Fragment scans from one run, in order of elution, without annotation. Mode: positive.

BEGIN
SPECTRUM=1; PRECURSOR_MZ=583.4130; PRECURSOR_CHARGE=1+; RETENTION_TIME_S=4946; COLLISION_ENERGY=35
#M/Z | rel_int %
207.171 | 5
209.173 | 4
221.113 | 21
377.348 | 6
385.414 | 6
399.354 | 5
425.343 | 14
430.207 | 4
477.434 | 7
491.426 | 100
492.453 | 38
547.492 | 4
565.493 | 22
566.539 | 9
END

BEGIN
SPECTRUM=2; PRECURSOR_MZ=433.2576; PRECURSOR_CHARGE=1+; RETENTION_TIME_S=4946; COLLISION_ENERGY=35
#M/Z | rel_int %
133.099 | 2
135.113 | 3
137.109 | 3
147.055 | 8
149.099 | 2
151.108 | 3
155.069 | 2
165.013 | 3
169.100 | 2
215.229 | 25
233.218 | 29
251.150 | 100
269.197 | 26
415.083 | 18
END

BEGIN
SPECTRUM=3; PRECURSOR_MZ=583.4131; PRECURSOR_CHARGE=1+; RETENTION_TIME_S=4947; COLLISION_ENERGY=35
#M/Z | rel_int %
203.055 | 3
207.205 | 2
209.213 | 3
221.073 | 12
247.093 | 3
364.210 | 3
375.342 | 3
385.382 | 3
399.456 | 7
425.392 | 9
477.472 | 4
491.440 | 100
547.582 | 2
565.484 | 18
END

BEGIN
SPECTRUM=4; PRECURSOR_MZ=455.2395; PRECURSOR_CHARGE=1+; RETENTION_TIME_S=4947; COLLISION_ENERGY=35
#M/Z | rel_int %
291.215 | 100
309.297 | 1
313.323 | 2
437.370 | 2
END

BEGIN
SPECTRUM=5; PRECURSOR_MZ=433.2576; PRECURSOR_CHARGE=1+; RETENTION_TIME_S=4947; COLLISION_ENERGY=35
#M/Z | rel_int %
147.090 | 6
151.163 | 3
155.061 | 3
164.890 | 4
215.145 | 16
216.240 | 9
233.113 | 27
234.199 | 12
251.131 | 100
252.153 | 37
269.089 | 26
270.115 | 10
415.127 | 20
416.252 | 13
END

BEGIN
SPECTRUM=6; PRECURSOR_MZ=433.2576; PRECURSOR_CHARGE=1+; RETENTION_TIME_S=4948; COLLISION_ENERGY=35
#M/Z | rel_int %
135.076 | 3
137.058 | 2
147.058 | 8
151.123 | 2
155.070 | 3
165.088 | 3
169.025 | 2
187.103 | 2
195.164 | 1
215.150 | 25
233.172 | 26
251.112 | 100
269.114 | 31
415.211 | 14
END

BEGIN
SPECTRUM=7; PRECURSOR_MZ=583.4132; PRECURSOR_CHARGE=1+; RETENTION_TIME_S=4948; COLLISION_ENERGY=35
#M/Z | rel_int %
207.089 | 2
209.107 | 3
221.134 | 14
247.172 | 3
364.306 | 2
375.272 | 3
377.339 | 4
385.472 | 4
399.437 | 5
425.350 | 12
477.416 | 4
491.446 | 100
547.468 | 3
565.501 | 17
END

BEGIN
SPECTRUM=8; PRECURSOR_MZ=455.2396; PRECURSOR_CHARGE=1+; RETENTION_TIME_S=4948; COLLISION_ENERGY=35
#M/Z | rel_int %
291.207 | 100
292.345 | 1
437.353 | 1
END

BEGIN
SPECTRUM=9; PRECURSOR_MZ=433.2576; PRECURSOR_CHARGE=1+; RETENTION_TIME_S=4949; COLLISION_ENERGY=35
#M/Z | rel_int %
137.131 | 2
146.991 | 9
151.049 | 2
155.017 | 2
165.070 | 2
195.230 | 2
215.117 | 21
233.140 | 22
251.108 | 100
252.188 | 10
269.091 | 30
270.208 | 2
415.113 | 21
416.297 | 4
END

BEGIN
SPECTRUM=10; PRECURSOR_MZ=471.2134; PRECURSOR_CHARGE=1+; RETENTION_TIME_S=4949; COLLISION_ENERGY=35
#M/Z | rel_int %
176.845 | 2
217.888 | 6
307.181 | 100
324.394 | 2
347.931 | 3
376.139 | 2
407.327 | 3
429.506 | 5
430.141 | 8
441.990 | 2
447.908 | 6
451.996 | 2
452.794 | 5
453.449 | 10
END

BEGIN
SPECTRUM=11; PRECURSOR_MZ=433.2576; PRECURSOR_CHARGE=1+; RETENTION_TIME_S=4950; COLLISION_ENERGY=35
#M/Z | rel_int %
135.019 | 3
137.119 | 3
146.960 | 8
151.104 | 3
155.041 | 2
165.037 | 3
169.105 | 2
195.151 | 2
215.113 | 26
233.165 | 30
251.134 | 100
269.037 | 31
414.490 | 3
415.257 | 16
END

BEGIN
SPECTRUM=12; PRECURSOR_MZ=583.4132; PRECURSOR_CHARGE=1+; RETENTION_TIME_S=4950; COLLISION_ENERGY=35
#M/Z | rel_int %
207.132 | 2
209.098 | 3
221.180 | 11
364.356 | 2
375.307 | 2
377.409 | 4
385.301 | 5
399.379 | 6
425.369 | 11
443.451 | 2
477.424 | 5
491.437 | 100
509.395 | 2
565.510 | 17
END

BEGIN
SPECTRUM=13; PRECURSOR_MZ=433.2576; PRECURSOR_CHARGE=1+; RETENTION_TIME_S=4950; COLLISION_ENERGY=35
#M/Z | rel_int %
135.072 | 2
137.006 | 2
146.944 | 6
151.100 | 2
215.161 | 22
216.071 | 3
233.145 | 22
234.267 | 4
251.153 | 100
252.191 | 15
269.021 | 34
270.063 | 8
415.156 | 21
416.330 | 5
END

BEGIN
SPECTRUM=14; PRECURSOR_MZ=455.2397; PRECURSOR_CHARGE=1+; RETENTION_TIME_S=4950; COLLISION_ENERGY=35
#M/Z | rel_int %
291.198 | 100
292.177 | 1
437.298 | 1
END

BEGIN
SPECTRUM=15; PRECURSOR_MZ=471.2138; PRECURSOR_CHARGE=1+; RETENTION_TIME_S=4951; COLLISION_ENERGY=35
#M/Z | rel_int %
217.928 | 6
307.193 | 100
313.204 | 2
346.245 | 2
347.900 | 5
389.168 | 2
425.056 | 3
429.838 | 8
435.050 | 3
443.393 | 2
447.181 | 5
447.910 | 2
452.395 | 5
453.376 | 4
END

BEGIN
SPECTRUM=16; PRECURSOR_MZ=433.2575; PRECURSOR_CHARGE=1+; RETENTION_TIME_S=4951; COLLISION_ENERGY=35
#M/Z | rel_int %
133.080 | 2
135.041 | 2
146.962 | 8
149.039 | 2
151.095 | 2
155.070 | 2
165.014 | 3
169.110 | 3
215.164 | 25
233.242 | 29
251.122 | 100
269.037 | 32
414.481 | 2
415.256 | 16
END

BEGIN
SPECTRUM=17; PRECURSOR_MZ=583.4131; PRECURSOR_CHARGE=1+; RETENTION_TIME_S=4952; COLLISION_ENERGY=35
#M/Z | rel_int %
203.108 | 3
209.239 | 4
221.236 | 12
247.174 | 3
364.245 | 3
377.337 | 5
385.347 | 4
399.428 | 6
425.393 | 12
430.431 | 3
477.429 | 5
491.462 | 100
547.560 | 3
565.601 | 19
END

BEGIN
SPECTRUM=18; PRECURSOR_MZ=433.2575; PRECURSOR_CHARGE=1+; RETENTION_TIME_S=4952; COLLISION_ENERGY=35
#M/Z | rel_int %
147.027 | 8
151.004 | 2
155.105 | 2
165.160 | 2
215.151 | 17
216.264 | 3
233.176 | 23
234.284 | 3
251.131 | 100
252.261 | 15
269.103 | 31
270.214 | 4
415.032 | 22
416.178 | 5
END

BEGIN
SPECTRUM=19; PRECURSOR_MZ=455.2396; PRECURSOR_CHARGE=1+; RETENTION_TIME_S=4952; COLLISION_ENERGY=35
#M/Z | rel_int %
291.201 | 100
292.273 | 2
437.354 | 1
END

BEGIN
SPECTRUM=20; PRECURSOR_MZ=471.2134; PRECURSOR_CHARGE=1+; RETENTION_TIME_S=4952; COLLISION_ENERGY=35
#M/Z | rel_int %
217.939 | 8
253.137 | 1
273.196 | 1
307.214 | 100
324.754 | 2
354.767 | 1
371.163 | 1
389.358 | 2
414.057 | 1
425.033 | 7
430.233 | 8
447.249 | 2
452.293 | 3
453.309 | 6
END

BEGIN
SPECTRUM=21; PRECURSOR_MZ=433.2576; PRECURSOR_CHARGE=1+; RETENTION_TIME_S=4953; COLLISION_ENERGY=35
#M/Z | rel_int %
135.110 | 3
137.099 | 3
145.119 | 2
147.021 | 7
151.017 | 3
155.083 | 2
164.933 | 3
169.044 | 2
195.102 | 1
215.127 | 24
233.135 | 27
251.173 | 100
269.074 | 30
415.078 | 17
END

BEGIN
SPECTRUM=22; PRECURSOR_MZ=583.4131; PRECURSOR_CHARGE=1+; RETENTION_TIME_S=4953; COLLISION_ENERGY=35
#M/Z | rel_int %
209.235 | 4
221.089 | 11
235.149 | 2
247.075 | 2
359.344 | 3
364.322 | 3
377.331 | 7
385.433 | 4
399.474 | 6
425.492 | 11
477.374 | 5
491.413 | 100
547.459 | 3
565.509 | 17
END

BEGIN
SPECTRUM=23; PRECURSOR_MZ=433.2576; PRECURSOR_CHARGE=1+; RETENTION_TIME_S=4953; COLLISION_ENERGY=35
#M/Z | rel_int %
135.154 | 3
147.010 | 5
147.936 | 3
215.155 | 23
216.235 | 14
233.182 | 21
234.265 | 13
251.165 | 100
252.285 | 46
269.023 | 32
270.135 | 15
351.292 | 3
415.041 | 19
416.168 | 17
END

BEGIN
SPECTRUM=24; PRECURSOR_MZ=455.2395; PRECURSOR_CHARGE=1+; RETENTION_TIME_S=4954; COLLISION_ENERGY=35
#M/Z | rel_int %
291.225 | 100
292.251 | 2
309.277 | 2
END

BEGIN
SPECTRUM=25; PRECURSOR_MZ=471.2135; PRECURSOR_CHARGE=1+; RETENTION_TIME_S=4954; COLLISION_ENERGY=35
#M/Z | rel_int %
175.040 | 1
217.996 | 5
298.760 | 1
307.283 | 100
308.040 | 2
323.011 | 1
366.737 | 1
423.323 | 1
425.179 | 4
429.110 | 4
430.120 | 8
447.199 | 6
451.751 | 1
453.158 | 6
END

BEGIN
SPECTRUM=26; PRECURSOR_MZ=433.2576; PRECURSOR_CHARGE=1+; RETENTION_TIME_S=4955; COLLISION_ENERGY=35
#M/Z | rel_int %
135.054 | 3
137.115 | 2
147.069 | 8
149.023 | 2
151.128 | 2
155.064 | 2
165.095 | 3
169.081 | 2
195.156 | 2
215.185 | 26
233.138 | 29
251.205 | 100
269.054 | 31
415.273 | 15
END

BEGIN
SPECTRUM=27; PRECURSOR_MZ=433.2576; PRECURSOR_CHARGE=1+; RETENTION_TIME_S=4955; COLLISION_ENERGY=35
#M/Z | rel_int %
135.073 | 3
147.007 | 10
159.181 | 3
164.998 | 3
215.176 | 19
216.253 | 8
233.177 | 26
234.276 | 7
251.143 | 100
252.177 | 30
269.025 | 33
270.138 | 11
415.123 | 16
416.283 | 11
END

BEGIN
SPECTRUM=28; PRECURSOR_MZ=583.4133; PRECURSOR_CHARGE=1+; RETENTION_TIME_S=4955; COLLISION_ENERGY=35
#M/Z | rel_int %
207.124 | 2
209.204 | 4
221.153 | 11
235.185 | 3
364.276 | 2
375.284 | 2
377.402 | 4
385.405 | 5
399.380 | 7
425.417 | 10
477.290 | 5
491.441 | 100
547.520 | 3
565.472 | 17
END

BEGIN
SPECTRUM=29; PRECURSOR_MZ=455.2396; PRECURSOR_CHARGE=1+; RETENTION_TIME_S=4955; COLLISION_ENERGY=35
#M/Z | rel_int %
291.222 | 100
292.318 | 2
END

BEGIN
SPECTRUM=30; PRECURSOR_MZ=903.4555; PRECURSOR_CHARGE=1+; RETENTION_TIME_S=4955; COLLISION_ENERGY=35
#M/Z | rel_int %
277.233 | 5
289.254 | 14
307.181 | 97
324.163 | 1
324.822 | 1
471.199 | 100
487.988 | 1
END

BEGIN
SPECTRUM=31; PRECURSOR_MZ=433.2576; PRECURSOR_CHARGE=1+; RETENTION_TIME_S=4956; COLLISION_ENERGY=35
#M/Z | rel_int %
133.116 | 2
135.043 | 3
137.111 | 2
147.063 | 8
149.139 | 2
151.093 | 3
155.051 | 2
165.119 | 3
169.137 | 2
215.239 | 26
233.244 | 25
251.166 | 100
268.985 | 31
415.116 | 18
END

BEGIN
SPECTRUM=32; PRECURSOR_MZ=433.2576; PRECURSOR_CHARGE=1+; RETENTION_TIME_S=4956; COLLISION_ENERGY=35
#M/Z | rel_int %
135.115 | 3
147.030 | 5
151.165 | 3
215.141 | 23
216.158 | 6
233.153 | 25
234.145 | 9
251.176 | 100
252.172 | 22
268.293 | 4
269.059 | 33
270.122 | 8
415.164 | 21
416.231 | 8
END

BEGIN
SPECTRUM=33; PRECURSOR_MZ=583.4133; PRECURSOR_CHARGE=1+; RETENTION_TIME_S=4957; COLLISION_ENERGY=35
#M/Z | rel_int %
203.157 | 3
209.018 | 3
221.156 | 13
247.133 | 3
359.320 | 2
375.449 | 3
377.362 | 4
385.357 | 4
399.331 | 7
425.441 | 10
477.401 | 4
491.436 | 100
547.422 | 2
565.455 | 17
END

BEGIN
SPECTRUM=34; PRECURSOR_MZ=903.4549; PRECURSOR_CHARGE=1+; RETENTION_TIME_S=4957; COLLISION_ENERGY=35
#M/Z | rel_int %
277.178 | 4
289.221 | 12
307.195 | 94
471.199 | 100
487.436 | 1
511.354 | 1
END

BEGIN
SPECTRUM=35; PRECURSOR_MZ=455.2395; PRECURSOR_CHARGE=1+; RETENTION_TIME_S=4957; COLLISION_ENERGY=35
#M/Z | rel_int %
291.201 | 100
292.169 | 1
309.134 | 1
END

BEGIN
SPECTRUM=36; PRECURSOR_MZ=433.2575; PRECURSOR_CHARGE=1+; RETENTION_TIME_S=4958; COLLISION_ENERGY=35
#M/Z | rel_int %
135.129 | 3
137.134 | 3
146.959 | 8
149.128 | 2
151.031 | 3
155.005 | 2
165.078 | 3
169.075 | 2
215.193 | 24
233.210 | 26
251.143 | 100
269.094 | 30
414.449 | 2
415.122 | 14
END

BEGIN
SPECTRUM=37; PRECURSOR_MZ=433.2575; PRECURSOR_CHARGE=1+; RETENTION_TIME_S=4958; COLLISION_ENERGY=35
#M/Z | rel_int %
133.069 | 1
135.109 | 2
136.993 | 2
147.031 | 7
151.104 | 3
169.029 | 2
215.210 | 19
233.091 | 24
251.155 | 100
252.221 | 4
269.005 | 36
269.953 | 2
415.085 | 18
416.122 | 2
END

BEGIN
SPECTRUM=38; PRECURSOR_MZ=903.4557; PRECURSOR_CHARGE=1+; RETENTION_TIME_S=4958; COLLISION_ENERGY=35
#M/Z | rel_int %
277.216 | 5
289.196 | 11
307.280 | 95
324.717 | 1
471.159 | 100
488.174 | 1
END

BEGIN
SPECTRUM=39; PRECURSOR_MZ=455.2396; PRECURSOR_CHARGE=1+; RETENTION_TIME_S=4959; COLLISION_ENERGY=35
#M/Z | rel_int %
291.205 | 100
292.308 | 2
END

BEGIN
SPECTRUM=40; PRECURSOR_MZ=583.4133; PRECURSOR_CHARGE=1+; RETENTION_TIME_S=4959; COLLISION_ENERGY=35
#M/Z | rel_int %
209.077 | 3
221.102 | 11
247.240 | 2
251.288 | 2
364.305 | 2
375.337 | 4
377.407 | 4
385.461 | 3
399.470 | 6
425.474 | 11
477.339 | 4
491.473 | 100
547.539 | 4
565.486 | 15
END

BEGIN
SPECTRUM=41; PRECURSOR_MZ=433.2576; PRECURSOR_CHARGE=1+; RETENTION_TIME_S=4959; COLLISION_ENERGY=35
#M/Z | rel_int %
135.144 | 3
137.131 | 2
147.069 | 8
149.046 | 2
151.122 | 3
155.032 | 2
159.037 | 1
164.922 | 3
169.134 | 2
215.274 | 25
233.155 | 25
251.156 | 100
269.080 | 33
415.291 | 18
END

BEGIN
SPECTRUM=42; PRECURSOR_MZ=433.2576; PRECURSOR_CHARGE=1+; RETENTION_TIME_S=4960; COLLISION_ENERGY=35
#M/Z | rel_int %
135.044 | 2
137.124 | 2
146.991 | 7
151.060 | 2
155.054 | 2
165.025 | 2
169.116 | 1
215.155 | 17
233.195 | 24
251.163 | 100
252.260 | 5
269.049 | 30
415.131 | 18
416.234 | 3
END

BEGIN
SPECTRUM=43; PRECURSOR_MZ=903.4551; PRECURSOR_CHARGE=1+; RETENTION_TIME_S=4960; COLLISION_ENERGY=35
#M/Z | rel_int %
277.206 | 4
289.248 | 12
307.184 | 97
471.236 | 100
488.150 | 1
511.008 | 1
END

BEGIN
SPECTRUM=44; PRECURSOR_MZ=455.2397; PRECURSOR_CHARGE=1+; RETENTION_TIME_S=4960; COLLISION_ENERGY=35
#M/Z | rel_int %
291.175 | 100
292.281 | 1
437.399 | 1
END

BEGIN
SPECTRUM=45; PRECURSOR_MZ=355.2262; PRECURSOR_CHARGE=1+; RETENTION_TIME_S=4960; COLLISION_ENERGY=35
#M/Z | rel_int %
149.009 | 100
150.981 | 3
191.059 | 11
203.185 | 2
205.189 | 12
217.155 | 4
231.146 | 4
255.199 | 6
257.134 | 72
271.231 | 4
281.084 | 4
295.240 | 2
299.187 | 9
337.219 | 46
END

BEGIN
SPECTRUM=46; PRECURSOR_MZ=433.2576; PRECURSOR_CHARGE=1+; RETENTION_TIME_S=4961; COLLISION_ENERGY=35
#M/Z | rel_int %
135.109 | 3
137.019 | 2
146.983 | 8
149.166 | 2
151.138 | 2
155.146 | 2
164.978 | 3
169.006 | 1
187.080 | 2
215.214 | 25
233.176 | 28
251.172 | 100
269.081 | 32
415.098 | 17
END

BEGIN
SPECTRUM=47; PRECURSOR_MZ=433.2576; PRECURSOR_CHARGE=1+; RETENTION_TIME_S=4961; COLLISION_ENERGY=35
#M/Z | rel_int %
135.073 | 2
147.073 | 8
165.120 | 2
187.191 | 2
215.172 | 19
216.168 | 3
233.163 | 25
234.162 | 3
251.102 | 100
252.135 | 11
269.127 | 25
270.088 | 3
415.198 | 16
416.204 | 4
END

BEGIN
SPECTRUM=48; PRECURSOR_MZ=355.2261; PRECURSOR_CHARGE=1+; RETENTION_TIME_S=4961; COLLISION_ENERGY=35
#M/Z | rel_int %
149.017 | 100
151.108 | 4
191.103 | 10
205.075 | 14
217.261 | 3
231.153 | 5
255.241 | 5
257.138 | 67
271.302 | 3
281.281 | 4
295.315 | 3
299.244 | 9
336.655 | 3
337.306 | 46
END

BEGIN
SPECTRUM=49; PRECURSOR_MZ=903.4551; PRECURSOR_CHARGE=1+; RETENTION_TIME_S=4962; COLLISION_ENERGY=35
#M/Z | rel_int %
277.239 | 4
289.253 | 13
307.290 | 100
471.222 | 99
488.023 | 2
END

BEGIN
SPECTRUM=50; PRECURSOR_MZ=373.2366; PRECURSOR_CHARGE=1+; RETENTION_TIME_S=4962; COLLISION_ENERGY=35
#M/Z | rel_int %
175.127 | 10
190.954 | 24
221.034 | 12
229.084 | 8
255.173 | 29
259.203 | 11
272.100 | 12
273.319 | 42
311.306 | 11
317.249 | 13
327.300 | 19
337.340 | 21
354.363 | 36
355.210 | 100
END

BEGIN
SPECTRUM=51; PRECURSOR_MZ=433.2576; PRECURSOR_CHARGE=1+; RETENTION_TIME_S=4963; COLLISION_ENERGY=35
#M/Z | rel_int %
135.135 | 3
137.088 | 2
147.025 | 7
149.143 | 3
151.137 | 2
155.077 | 3
159.169 | 2
165.112 | 3
169.110 | 2
215.223 | 26
233.176 | 27
251.126 | 100
269.002 | 32
415.133 | 16
END

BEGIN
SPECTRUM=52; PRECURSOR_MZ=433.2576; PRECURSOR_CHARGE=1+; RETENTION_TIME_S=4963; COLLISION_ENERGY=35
#M/Z | rel_int %
135.159 | 3
147.068 | 8
165.112 | 5
215.212 | 21
216.190 | 10
233.150 | 28
234.153 | 9
251.165 | 100
252.229 | 30
269.228 | 31
270.187 | 9
351.246 | 7
415.206 | 21
416.229 | 13
END

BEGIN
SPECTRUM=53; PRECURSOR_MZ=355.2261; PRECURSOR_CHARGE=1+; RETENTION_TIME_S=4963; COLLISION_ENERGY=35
#M/Z | rel_int %
149.013 | 100
151.041 | 3
191.135 | 12
205.093 | 13
217.101 | 4
229.170 | 2
231.125 | 4
255.096 | 5
257.174 | 70
271.100 | 5
273.183 | 3
281.231 | 4
299.197 | 8
337.248 | 41
END

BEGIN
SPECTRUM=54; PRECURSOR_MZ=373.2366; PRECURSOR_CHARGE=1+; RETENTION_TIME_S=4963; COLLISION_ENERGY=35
#M/Z | rel_int %
151.127 | 32
175.087 | 9
191.104 | 11
203.154 | 17
205.043 | 10
257.292 | 14
259.268 | 10
272.208 | 14
273.231 | 42
279.146 | 10
327.359 | 37
337.289 | 29
354.435 | 76
355.356 | 100
END

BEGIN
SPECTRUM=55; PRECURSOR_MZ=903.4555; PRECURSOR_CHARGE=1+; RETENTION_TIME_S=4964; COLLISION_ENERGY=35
#M/Z | rel_int %
277.195 | 5
289.278 | 14
307.195 | 96
324.778 | 1
471.231 | 100
511.349 | 1
END

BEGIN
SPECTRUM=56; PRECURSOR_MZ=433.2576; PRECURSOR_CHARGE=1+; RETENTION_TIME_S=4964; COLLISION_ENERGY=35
#M/Z | rel_int %
135.130 | 3
137.126 | 2
146.964 | 8
149.020 | 2
151.093 | 3
155.023 | 2
165.072 | 3
169.074 | 2
195.148 | 2
215.216 | 26
233.134 | 29
251.150 | 100
269.008 | 34
415.298 | 14
END

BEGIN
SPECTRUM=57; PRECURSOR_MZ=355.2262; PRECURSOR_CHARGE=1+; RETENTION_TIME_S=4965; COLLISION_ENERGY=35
#M/Z | rel_int %
149.029 | 100
151.131 | 4
191.108 | 11
205.155 | 13
217.180 | 4
231.243 | 4
255.141 | 7
257.201 | 73
271.276 | 4
273.290 | 2
281.249 | 4
295.156 | 3
299.218 | 7
337.240 | 48
END

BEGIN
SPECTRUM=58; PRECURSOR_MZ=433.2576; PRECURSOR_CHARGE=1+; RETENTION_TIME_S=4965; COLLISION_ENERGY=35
#M/Z | rel_int %
135.086 | 3
147.055 | 6
169.088 | 3
215.206 | 21
216.171 | 4
233.226 | 22
234.161 | 4
251.191 | 100
252.271 | 13
269.007 | 31
270.109 | 4
351.200 | 3
415.136 | 19
416.360 | 7
END

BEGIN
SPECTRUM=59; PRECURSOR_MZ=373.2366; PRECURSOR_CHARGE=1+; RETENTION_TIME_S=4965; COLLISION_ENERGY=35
#M/Z | rel_int %
151.123 | 18
191.140 | 28
203.080 | 10
205.015 | 9
235.188 | 8
273.214 | 24
299.267 | 12
327.257 | 10
330.198 | 11
337.347 | 22
344.871 | 9
354.186 | 28
355.298 | 100
364.003 | 9
END

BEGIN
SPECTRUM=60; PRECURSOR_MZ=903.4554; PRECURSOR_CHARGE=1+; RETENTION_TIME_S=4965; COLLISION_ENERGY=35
#M/Z | rel_int %
277.237 | 4
289.259 | 10
307.173 | 91
471.170 | 100
488.128 | 2
END

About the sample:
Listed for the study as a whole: Petroselinum crispum, blank sample
Mass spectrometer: LTQ-FT (Thermo Fisher Scientific)
Run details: tissue: shoot; organism: Petroselinum crispum; cultivar: Paramount; treatment: cultivation shelf grown, 15N labeled
Title: LC-MS analysis of parsley
Repository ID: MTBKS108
